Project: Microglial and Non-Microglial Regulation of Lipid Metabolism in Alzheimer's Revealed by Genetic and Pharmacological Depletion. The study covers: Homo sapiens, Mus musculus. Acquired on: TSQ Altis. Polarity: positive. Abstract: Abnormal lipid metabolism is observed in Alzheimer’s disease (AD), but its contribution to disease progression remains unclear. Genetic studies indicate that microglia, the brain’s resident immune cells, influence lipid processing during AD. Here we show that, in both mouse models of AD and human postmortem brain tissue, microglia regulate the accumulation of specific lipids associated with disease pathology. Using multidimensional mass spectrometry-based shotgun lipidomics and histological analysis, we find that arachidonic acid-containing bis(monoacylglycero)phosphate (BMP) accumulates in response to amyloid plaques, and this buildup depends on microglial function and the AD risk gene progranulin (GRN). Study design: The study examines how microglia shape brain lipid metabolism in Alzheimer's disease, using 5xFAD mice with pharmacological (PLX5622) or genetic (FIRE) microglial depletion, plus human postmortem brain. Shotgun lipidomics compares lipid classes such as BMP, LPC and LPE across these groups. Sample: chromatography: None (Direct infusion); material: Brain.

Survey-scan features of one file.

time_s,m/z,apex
31,894.8,2.6e5
31,581.0,2.3e5
31,627.8,3.7e5
31,969.8,3.6e5
31,635.7,3.5e5
31,940.8,3.4e5
31,565.1,3.2e5
31,885.8,2.4e5
31,582.1,2.3e5
32,991.9,3.6e5
32,649.8,3.4e5
32,976.9,3.3e5
32,663.7,2.9e5
33,719.1,3.7e5
33,944.2,3.4e5
33,671.3,3.0e5
33,984.6,2.8e5
33,632.7,3.7e5
33,971.8,3.7e5
33,889.8,3.5e5
33,645.5,3.4e5
33,881.8,3.4e5
33,921.0,3.3e5
33,957.1,3.3e5
33,647.8,3.3e5
33,639.3,3.2e5
33,731.0,3.1e5
33,886.8,3.0e5
33,554.1,2.7e5
33,644.2,2.7e5
33,847.9,2.7e5
33,873.1,2.6e5
33,544.8,2.3e5
33,699.9,2.0e5
34,975.9,3.7e5
34,885.5,3.6e5
34,944.9,3.3e5
34,856.7,3.3e5
34,903.1,3.2e5
34,865.0,3.2e5
34,895.9,3.2e5
34,689.0,2.6e5
34,571.0,2.3e5
34,540.3,2.2e5
34,636.6,3.6e5
34,874.1,3.5e5
34,603.8,3.5e5
34,626.3,3.2e5
34,516.5,3.0e5
34,713.4,2.9e5
34,539.5,2.4e5
35,653.2,3.3e5
35,533.8,3.3e5
35,658.8,3.3e5
35,955.7,2.9e5
35,759.2,2.5e5
36,518.8,3.8e5
36,592.3,3.7e5
36,959.8,3.4e5
36,985.6,3.4e5
36,757.8,2.4e5
36,629.8,3.7e5
36,813.2,3.5e5
37,640.5,3.6e5
37,747.6,3.2e5
37,618.9,3.0e5
37,941.9,3.0e5
37,922.0,3.5e5
37,595.6,3.2e5
37,974.7,3.0e5
37,620.1,3.0e5
37,749.7,2.5e5
38,989.1,3.4e5
38,907.8,3.2e5
38,735.9,3.2e5
38,595.0,3.1e5
38,719.3,3.0e5
38,877.9,2.8e5
38,702.0,3.6e5
38,872.1,3.4e5
38,712.7,3.2e5
38,648.6,3.1e5
38,541.6,2.8e5
39,743.3,3.4e5
39,626.8,3.3e5
39,901.7,3.2e5
39,606.7,3.2e5
39,624.2,2.5e5
39,532.7,3.8e5
39,686.0,3.7e5
39,744.3,3.3e5
39,669.0,3.2e5
39,504.2,3.2e5
39,803.8,3.0e5
39,716.1,2.8e5
39,874.8,2.8e5
39,539.2,2.7e5
39,646.0,2.6e5
40,510.9,3.5e5
40,747.4,3.5e5
40,876.7,3.0e5
40,949.9,3.0e5
40,965.1,2.8e5
40,638.9,2.3e5
40,989.5,3.8e5
40,880.7,3.6e5
40,616.0,3.2e5
40,839.1,3.2e5
40,922.9,3.1e5
40,719.1,3.0e5
40,639.3,2.9e5
40,596.2,2.7e5
41,657.2,3.4e5
41,931.6,3.3e5
41,720.8,3.2e5
41,556.2,3.0e5
41,622.4,2.8e5
41,508.3,2.5e5
41,532.1,3.1e5
41,697.2,2.8e5
41,541.0,2.8e5
42,677.6,3.6e5
42,567.1,3.4e5
42,929.0,3.3e5
42,934.0,3.1e5
42,541.3,3.0e5
42,611.2,3.0e5
42,753.2,2.9e5
42,877.2,2.7e5
42,921.0,3.5e5
42,744.9,3.2e5
42,976.8,3.1e5
42,995.8,3.0e5
42,634.0,2.8e5
42,898.9,2.6e5
42,580.1,2.2e5
43,712.7,3.7e5
43,886.5,3.6e5
43,515.7,3.5e5
43,635.8,2.9e5
43,648.4,3.7e5
43,595.5,3.5e5
43,746.7,3.5e5
43,973.2,3.0e5
44,997.5,3.6e5
44,755.1,3.6e5
44,967.9,3.4e5
44,507.5,3.2e5
44,535.8,3.0e5
44,622.7,2.5e5
44,597.6,3.7e5
44,630.6,3.7e5
44,535.5,3.6e5
44,983.6,3.2e5
44,729.3,2.7e5
44,709.9,2.6e5
44,582.6,2.4e5
45,627.1,3.7e5
45,568.5,3.6e5
45,927.8,3.5e5
45,520.8,3.3e5
45,945.5,3.2e5
45,612.2,3.1e5
45,705.8,3.0e5
45,610.4,3.0e5
45,703.0,2.7e5
45,641.2,3.7e5
45,524.9,3.3e5
45,626.1,3.2e5
45,682.9,3.2e5
45,713.3,3.2e5
46,726.5,3.7e5
46,917.7,3.6e5
46,927.1,3.5e5
46,609.6,3.4e5
46,844.2,3.2e5
46,614.9,3.2e5
46,623.7,3.0e5
46,583.4,3.0e5
46,614.0,2.9e5
46,709.1,2.6e5
46,704.1,3.7e5
46,962.2,3.7e5
46,719.5,3.6e5
46,590.3,3.6e5
46,511.4,3.4e5
46,543.6,3.2e5
46,666.4,3.2e5
46,981.8,3.1e5
46,526.6,3.0e5
46,625.1,3.0e5
46,636.3,2.9e5
46,925.0,2.6e5
47,881.1,3.8e5
47,916.7,3.8e5
47,890.9,3.5e5
47,919.7,3.3e5
47,690.3,3.3e5
47,558.3,3.3e5
47,714.3,3.2e5
